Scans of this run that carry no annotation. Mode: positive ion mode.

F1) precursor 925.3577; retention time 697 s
m/e  rel_int %
226.9501  87
364.3177  75
494.5650  100
495.5646  33
539.2386  35
683.2762  55
684.2811  39
907.5365  46
922.0095  48
923.5588  51

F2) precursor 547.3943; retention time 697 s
m/e  rel_int %
130.1561  33
158.9648  35
231.0814  32
236.9015  28
294.3163  35
481.2535  100
510.3697  29
512.2776  50
523.2628  35
545.3292  64

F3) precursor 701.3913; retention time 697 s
m/e  rel_int %
158.9642  27
226.9504  48
294.9369  14
362.9240  23
430.9111  100
498.8953  13
566.8848  15
698.4829  41
698.9863  64
699.4675  21

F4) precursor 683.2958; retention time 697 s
m/e  rel_int %
150.1253  53
158.9694  53
184.8869  45
230.1083  47
265.9569  100
487.1894  56
614.3284  46
679.4846  54
680.4724  51
681.4296  62

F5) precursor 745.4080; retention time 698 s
m/e  rel_int %
252.9762  87
270.9771  74
370.9739  73
382.0247  77
541.8984  85
542.9227  73
608.8853  78
609.4509  100
742.5667  85
743.5424  86

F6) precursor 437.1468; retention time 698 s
m/e  rel_int %
111.1183  25
170.9622  20
172.1143  18
188.9866  25
226.9443  19
254.1368  22
285.1313  20
434.2864  100
434.4751  20
435.2950  45

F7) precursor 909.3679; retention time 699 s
m/e  rel_int %
226.9488  50
494.5657  56
495.5689  30
575.2625  42
576.2667  58
577.2684  69
662.3032  38
904.5698  33
905.5684  100
906.5711  50

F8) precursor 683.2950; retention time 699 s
m/e  rel_int %
226.9505  90
285.0271  64
317.1356  65
319.2264  65
379.9091  67
411.1330  63
429.0995  63
657.8945  71
681.4840  65
681.6097  100

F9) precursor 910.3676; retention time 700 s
m/e  rel_int %
226.9515  50
494.5618  100
495.5683  32
549.2686  22
576.2602  23
577.2674  22
589.2842  19
675.3112  18
906.5710  35
907.5717  23

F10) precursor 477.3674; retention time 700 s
m/e  rel_int %
120.9839  33
172.1221  28
228.2323  45
256.2648  100
270.9732  65
284.2900  48
349.2000  29
474.1063  55
475.1010  45
475.3112  60

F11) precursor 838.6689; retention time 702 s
m/e  rel_int %
226.9506  100
227.9568  17
328.2389  13
362.9199  32
430.9109  18
498.9044  16
566.8950  24
634.8746  16
702.8596  32
703.8514  14

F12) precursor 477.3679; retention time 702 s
m/e  rel_int %
127.1479  100
128.1439  64
133.0881  60
172.1151  77
228.2333  99
256.2611  81
284.3023  93
474.8273  57
475.1053  79
475.2957  60

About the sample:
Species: Cyanobacteria
Acquired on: maXis
Preparation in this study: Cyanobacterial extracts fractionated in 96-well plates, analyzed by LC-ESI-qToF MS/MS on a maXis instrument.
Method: LC-ESI-qToF MS/MS, maXis
Study: Cyanobacteria
